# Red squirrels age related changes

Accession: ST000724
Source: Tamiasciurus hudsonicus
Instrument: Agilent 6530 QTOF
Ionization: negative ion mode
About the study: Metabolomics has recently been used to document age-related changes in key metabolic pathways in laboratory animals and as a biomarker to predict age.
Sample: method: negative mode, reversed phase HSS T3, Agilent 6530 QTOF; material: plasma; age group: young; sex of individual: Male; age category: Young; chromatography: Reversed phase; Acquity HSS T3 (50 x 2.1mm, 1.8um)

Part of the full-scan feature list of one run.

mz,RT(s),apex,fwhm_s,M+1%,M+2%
274.041,218,8.3e3,10,-,-
212.002,219,1.2e4,8,-,-
145.051,220,1.2e5,7,7,-
203.083,221,2.5e5,6,13,27
429.155,221,2.0e4,6,28,59
239.059,221,1.9e4,6,14,61
261.041,221,1.3e4,8,-,-
407.173,221,5.1e4,5,28,56
263.037,221,7.6e3,8,-,-
271.070,222,1.7e4,9,-,-
181.050,235,2.3e4,8,10,-
254.081,237,3.2e4,5,14,34
218.104,237,2.6e4,4,13,-
203.002,239,7.9e3,9,10,7
162.839,245,8.2e3,11,-,-
285.062,246,1.9e5,9,13,2
307.043,246,1.6e4,9,12,-
571.131,246,1.5e4,4,27,7
160.842,246,8.5e3,11,-,-
269.067,261,1.7e4,8,13,3
129.056,269,1.6e5,9,7,1
197.042,270,8.9e3,10,-,-
131.071,283,7.3e3,6,10,-
242.996,283,1.2e4,14,13,6
129.056,294,1.9e5,9,6,1
197.043,294,9.3e3,11,-,-
160.842,294,9.1e3,9,-,-
162.839,294,7.4e3,10,6,34
178.051,295,1.1e5,5,10,1
246.038,296,6.5e3,6,-,-
137.024,310,8.9e3,5,9,-
263.103,321,7.3e3,5,15,-
205.024,327,1.1e4,5,-,-
137.037,328,1.4e4,5,11,-
131.071,339,1.7e4,5,7,-
260.054,345,1.8e4,6,17,3
192.067,346,2.6e5,5,11,1
385.140,346,1.5e4,4,25,4
228.043,346,9.6e3,5,15,39
160.842,346,8.5e3,15,-,-
407.122,346,7.4e3,4,24,-
162.839,346,7.4e3,15,-,-
74.025,346,6.5e3,6,-,-
212.979,346,2.8e4,18,5,-
168.989,346,1.9e4,19,5,-
250.025,346,8.3e3,6,13,33
165.019,354,1.8e5,7,9,1
121.029,354,1.5e4,7,9,-
233.007,354,1.2e4,7,8,-
222.978,355,6.7e3,7,11,-
131.071,379,1.0e4,6,9,-
201.022,384,1.2e4,13,-,-
361.129,390,1.0e4,5,23,-
131.071,393,1.6e4,5,6,-
249.088,397,7.4e3,5,15,-
165.055,400,9.4e3,5,15,-
345.134,405,9.0e3,5,20,-
165.055,435,8.4e3,6,12,-
172.097,440,2.2e4,5,8,-
345.134,454,3.5e4,5,23,4
206.082,473,7.0e3,5,-,-
295.082,481,9.7e3,5,17,5
245.093,487,9.2e3,5,18,-
135.045,502,6.4e3,5,-,-
137.024,506,8.8e3,7,10,-
173.081,508,9.7e3,5,9,-
239.144,519,6.8e3,6,17,-
345.135,520,1.1e6,6,21,3
691.278,520,8.4e5,4,42,11
713.260,520,1.3e5,5,40,11
381.112,520,1.0e5,6,20,34
505.976,520,1.3e4,5,25,94
816.141,520,1.2e4,5,45,72
413.122,521,4.0e4,7,23,-
403.093,522,1.1e4,9,23,-
311.093,529,6.2e4,6,19,3
383.127,544,1.4e4,5,23,30
415.138,544,1.0e4,5,23,6
347.150,545,1.1e5,5,21,4
309.077,575,2.0e4,6,20,5
281.082,607,8.6e3,6,22,-
179.035,640,2.7e4,5,11,-
473.146,642,9.2e3,5,28,6
309.077,650,7.7e3,5,25,4
187.097,657,4.4e4,5,10,2
199.097,739,9.3e3,5,15,-
329.103,767,8.2e3,7,24,-
201.113,790,1.6e4,5,13,2
209.095,792,1.1e4,8,9,-
159.102,797,1.4e4,6,10,-
395.163,815,6.4e3,5,26,37
193.090,831,8.4e3,15,-,-
303.145,832,1.1e4,5,17,-
407.208,842,6.3e4,5,23,6
397.179,842,4.0e4,5,23,36
303.145,844,2.3e4,5,15,3
667.333,880,9.4e3,5,32,9
451.198,881,2.2e4,5,28,6
221.082,888,6.8e3,5,14,-
297.132,912,9.7e3,5,14,-
229.144,913,8.5e4,5,13,2
360.239,919,8.6e3,6,21,-
453.213,930,2.6e4,5,24,6
514.284,946,8.1e3,7,32,11
253.144,955,6.9e3,5,16,-
242.176,959,1.0e4,5,15,-
185.118,963,3.2e4,5,12,-
307.061,964,2.9e4,25,-,-
545.203,969,7.4e3,5,32,8
514.284,973,7.3e3,9,30,11
455.229,991,8.1e4,5,25,5
239.129,1005,6.3e3,5,12,-
343.176,1020,2.4e4,5,19,4
301.202,1034,9.9e3,5,22,-
512.269,1037,2.6e4,9,-,-
513.273,1039,7.7e3,10,-,-
309.170,1048,9.5e3,5,19,-
187.134,1050,2.7e4,5,13,-
194.082,1052,5.3e4,6,11,2
293.176,1055,3.3e4,5,20,3
287.223,1058,1.1e4,5,20,3
174.956,1096,7.8e3,591,-,-
498.290,1100,1.4e4,10,35,11
582.272,1112,1.8e4,13,31,-
493.162,1115,7.7e3,7,27,32
435.204,1115,6.2e5,6,25,4
514.286,1115,6.1e5,9,29,9
871.414,1115,7.8e4,4,50,15
471.179,1115,2.9e4,5,24,37
503.190,1115,2.5e4,6,29,6
972.476,1115,1.3e4,6,55,24
893.395,1115,1.2e4,4,51,17
535.128,1116,1.0e4,5,34,15
409.187,1117,1.6e4,5,24,6
411.202,1132,8.5e3,5,21,-
541.338,1144,1.3e4,5,31,7
416.302,1164,2.1e4,6,26,4
505.205,1166,1.6e4,5,28,7
875.443,1166,9.3e3,4,52,-
437.219,1166,2.3e5,5,24,4
473.196,1166,1.2e4,5,25,32
315.197,1168,7.1e3,5,27,-
556.326,1175,9.2e3,5,30,7
335.223,1175,7.8e3,5,27,-
525.344,1181,5.2e4,5,32,7
515.315,1181,1.5e4,5,32,38
347.208,1187,8.0e3,5,18,-
411.203,1189,7.1e3,5,31,13
375.203,1194,1.1e4,5,20,-
277.180,1199,9.8e3,5,19,-
347.207,1201,9.3e3,5,18,-
525.345,1202,3.6e5,5,32,6
515.315,1202,7.5e4,5,31,36
995.660,1202,1.4e4,4,62,50
498.290,1213,6.4e4,11,30,10
611.380,1221,7.4e3,5,38,9
313.238,1224,1.7e4,4,20,3
385.224,1225,4.3e4,5,23,5
221.154,1227,1.3e4,5,17,-
397.223,1232,3.6e4,4,24,4
612.318,1232,1.0e4,5,37,10
498.290,1238,2.5e4,11,32,10
391.285,1242,9.1e3,5,26,5
543.166,1245,1.1e4,4,35,11
373.223,1248,1.2e4,5,24,-
112.986,1250,2.0e4,747,-,-
389.219,1258,9.0e3,5,23,-
445.297,1258,8.2e3,4,28,8
361.224,1265,7.5e3,4,21,-
116.928,1266,1.1e4,155,-,-
130.944,1266,1.5e4,100,13,6
376.227,1266,6.4e3,4,-,-
100.934,1267,1.3e4,100,-,-
317.212,1274,8.2e3,4,25,-
315.254,1278,1.1e4,4,23,-
285.207,1278,1.0e4,4,21,-
389.270,1281,8.2e3,4,26,-
265.148,1286,8.0e4,19,14,6
174.955,1287,6.7e3,39,-,-
271.228,1288,1.4e4,4,18,-
295.228,1288,7.3e3,4,23,-
315.197,1293,1.2e4,4,22,-
376.201,1294,1.7e4,7,45,-
753.408,1294,1.7e4,7,40,13
295.228,1296,1.4e4,4,19,-
512.300,1299,4.4e4,4,26,6
502.271,1299,7.9e3,4,24,35
271.227,1302,7.6e3,3,16,-
562.316,1303,9.2e4,4,30,7
311.223,1303,4.8e4,3,20,-
552.287,1303,1.4e4,4,36,38
630.303,1303,7.6e3,4,39,10
474.263,1305,9.0e3,3,25,-
538.315,1306,1.2e4,6,31,11
391.286,1308,5.7e4,4,28,5
427.262,1308,7.9e3,4,28,37
297.153,1309,7.0e3,26,-,-
378.243,1310,4.9e4,4,20,3
319.227,1310,1.3e4,3,24,6
586.315,1310,8.8e3,3,37,11
337.238,1310,2.3e4,3,20,-
199.170,1311,1.4e4,3,12,-
361.206,1312,1.6e4,3,22,-
120.996,1312,1.1e4,4,6,-
562.317,1312,5.5e5,3,29,6
552.287,1312,7.0e4,4,27,34
630.303,1312,2.8e4,4,33,9
526.314,1312,1.2e4,4,26,-
620.275,1312,7.5e3,4,41,43
634.246,1312,6.9e3,4,49,-
502.294,1312,6.7e3,4,33,10
698.291,1312,6.6e3,4,40,-
878.523,1312,6.6e3,3,45,29
297.243,1313,2.0e4,8,22,-
429.301,1313,7.0e3,3,26,-
474.263,1314,3.7e4,3,28,5
894.518,1314,2.9e4,3,46,19
331.227,1315,7.2e3,5,22,-
377.202,1315,3.2e5,3,20,7
136.992,1315,2.2e5,3,4,5
755.409,1315,9.5e4,3,41,20
413.177,1315,4.8e4,3,21,41
445.189,1315,4.4e4,4,20,8
477.126,1315,3.1e4,3,33,13
777.391,1315,2.5e4,3,42,18
435.160,1315,1.6e4,4,22,39
870.519,1316,2.2e4,4,47,20
538.316,1316,8.6e4,5,27,6
349.239,1317,3.1e4,3,23,4
528.287,1317,1.3e4,6,26,36
632.319,1320,3.5e4,4,29,7
249.150,1320,1.2e4,3,-,-
650.277,1320,8.0e3,4,40,15
636.261,1320,7.9e3,4,44,13
622.291,1320,7.7e3,4,34,39
504.309,1320,7.4e3,4,31,8
700.305,1320,7.1e3,4,33,-
564.332,1321,7.0e5,3,30,6
554.302,1321,8.0e4,4,28,37
383.224,1322,1.1e4,3,-,-
995.609,1322,7.2e3,3,55,21
588.332,1322,1.8e5,3,31,7
526.316,1322,9.2e4,4,26,8
476.279,1322,8.9e4,3,25,5
578.303,1322,2.2e4,4,32,37
612.330,1323,2.0e4,3,33,-
516.287,1323,1.2e4,4,25,40
656.318,1323,9.5e3,4,44,12
380.258,1323,9.3e3,5,-,-
500.280,1324,4.8e4,3,29,5
524.279,1324,1.4e4,3,33,-
130.944,1325,3.7e4,47,13,-
100.934,1325,2.9e4,45,14,-
321.175,1325,1.7e4,5,18,8
116.928,1325,1.6e4,53,-,-
313.239,1326,2.9e4,3,20,-
144.923,1326,1.2e4,44,-,-
297.243,1326,1.9e4,3,20,-
632.318,1327,3.0e4,3,32,8
622.293,1327,7.2e3,3,31,36
700.305,1327,6.7e3,2,32,-
554.303,1327,8.7e4,4,28,33
650.277,1327,8.6e3,5,43,14
636.261,1327,6.6e3,5,43,17
564.332,1328,1.1e6,5,30,6
564.540,1328,7.4e4,3,-,-
504.310,1328,1.2e4,5,31,8
299.259,1329,1.2e5,4,20,3
818.593,1329,1.7e4,3,50,13
367.246,1329,1.0e4,10,25,-
588.332,1329,2.4e5,4,31,-
612.331,1329,2.3e4,4,33,-
476.280,1330,4.8e5,3,25,4
578.304,1330,1.5e4,5,32,37
500.280,1330,2.1e5,3,27,5
524.279,1330,5.6e4,3,29,6
995.611,1330,3.4e4,3,54,18
544.267,1331,7.3e3,4,30,-
971.611,1331,1.6e4,3,52,17
540.333,1332,4.5e5,3,26,5
530.303,1332,4.4e4,4,28,33
608.319,1332,1.7e4,3,27,-
452.280,1332,1.4e4,3,23,-
552.331,1333,1.6e4,4,34,-
349.239,1333,7.3e3,3,30,-
590.347,1335,3.7e4,4,31,8
321.174,1335,2.1e4,7,20,-
116.929,1335,1.4e4,7,-,-
363.255,1336,1.1e5,3,22,4
130.944,1336,3.9e4,6,-,-
100.934,1336,3.2e4,6,12,-
144.923,1336,1.1e4,7,-,-
319.264,1336,8.2e3,3,24,-
385.237,1336,7.6e3,3,-,-
858.586,1337,1.1e4,2,45,19
530.303,1337,8.6e4,6,25,34
608.319,1337,2.9e4,3,29,6
612.261,1337,6.6e3,6,38,-
480.310,1338,1.6e4,6,28,7
626.277,1338,8.1e3,6,45,15
540.332,1338,1.2e6,5,28,6
452.279,1339,1.1e5,3,23,4
400.213,1339,2.0e4,4,26,-
701.337,1339,9.2e3,3,-,-
299.202,1340,6.0e4,4,20,3
794.535,1340,3.2e4,3,51,14
955.541,1340,1.4e4,2,61,58
631.476,1340,1.3e4,4,45,18
645.491,1340,1.2e4,4,47,18
947.611,1340,1.0e4,3,57,15
566.347,1340,1.0e5,4,28,-
367.190,1340,2.4e4,3,24,-
478.294,1341,3.7e4,3,28,-
590.348,1342,1.8e5,3,32,7
580.318,1342,2.1e4,4,32,39
502.295,1342,2.0e4,4,30,-
658.334,1342,1.0e4,3,36,-
614.347,1343,4.6e4,3,33,9
144.923,1343,1.1e4,6,14,-
367.244,1343,7.4e3,2,34,45
604.318,1343,6.5e3,3,33,39
305.179,1344,3.9e4,8,18,7
550.352,1344,8.1e3,2,-,-
551.359,1344,2.3e4,3,32,7
526.294,1344,1.8e4,3,33,-
634.334,1345,2.9e4,6,-,-
556.319,1345,7.4e4,6,29,35
566.347,1346,1.0e6,4,30,6
506.326,1346,1.1e4,5,31,-
652.293,1346,8.0e3,6,43,16
478.295,1347,3.2e5,3,24,4
400.213,1347,1.0e4,3,-,-
546.284,1347,8.1e3,3,27,-
635.338,1348,8.0e3,6,-,-
592.362,1348,7.2e3,4,-,-
271.228,1349,1.6e4,3,17,-
311.169,1350,1.1e4,14,-,-
524.337,1350,7.9e3,3,33,-
227.202,1350,4.9e4,3,17,2
616.363,1350,1.4e4,3,34,-
295.189,1350,1.4e4,3,16,-
436.285,1351,7.5e3,3,36,-
554.348,1351,3.2e5,3,27,-
544.318,1351,4.1e4,4,28,35
622.335,1351,2.0e4,4,30,-
389.249,1351,1.9e4,3,23,-
399.275,1351,1.6e4,3,30,6
341.270,1352,1.8e4,3,22,-
466.295,1352,1.5e4,3,28,-
415.287,1352,7.7e3,4,29,-
403.310,1352,4.2e4,3,24,34
413.338,1352,3.1e4,3,27,-
301.217,1352,8.4e3,4,23,-
130.944,1353,3.3e4,14,-,-
526.351,1353,3.2e4,3,28,-
592.363,1354,1.1e5,3,30,8
582.334,1354,1.6e4,3,33,40
367.244,1354,1.0e4,13,25,-
660.351,1354,9.5e3,3,38,15
885.551,1354,2.4e4,21,53,20
504.310,1354,8.3e3,3,35,-
277.218,1355,2.7e5,3,20,3
345.205,1355,2.7e4,3,20,-
682.391,1355,7.3e3,3,60,21
577.424,1355,6.6e3,3,41,13
377.142,1355,6.4e3,3,38,-
425.149,1355,6.3e3,4,-,-
623.508,1355,1.1e4,4,47,18
609.493,1355,9.5e3,4,48,21
450.172,1355,7.5e3,4,-,-
800.582,1356,1.4e4,3,48,16
568.364,1356,4.8e5,3,29,6
558.334,1356,5.7e4,4,30,37
636.351,1356,2.8e4,4,32,12
462.300,1356,6.9e3,3,36,-
704.339,1356,6.8e3,4,-,-
626.322,1356,6.4e3,4,34,39
480.310,1357,3.9e4,3,31,7
413.307,1358,7.5e3,3,29,-
474.173,1358,7.2e3,7,38,12
301.218,1359,1.4e5,5,21,3
552.368,1359,4.5e4,3,31,9
369.207,1359,3.8e4,4,24,4
253.217,1359,2.9e4,4,20,-
359.176,1359,8.8e3,3,20,35
381.260,1359,8.8e3,13,30,-
542.338,1359,8.3e3,3,38,40
808.587,1359,6.7e3,3,61,18
439.284,1360,9.8e3,3,-,-
417.302,1360,8.7e4,3,30,6
625.425,1360,1.8e4,4,44,11
730.393,1360,1.6e4,4,54,23
940.667,1360,1.4e4,2,53,19
892.572,1360,7.8e3,2,49,-
558.335,1361,6.0e4,6,30,-
824.584,1361,5.5e4,3,47,-
961.590,1361,2.6e4,3,70,56
705.367,1361,7.3e3,4,47,49
647.509,1361,3.4e4,4,50,-
633.494,1361,3.0e4,4,48,19
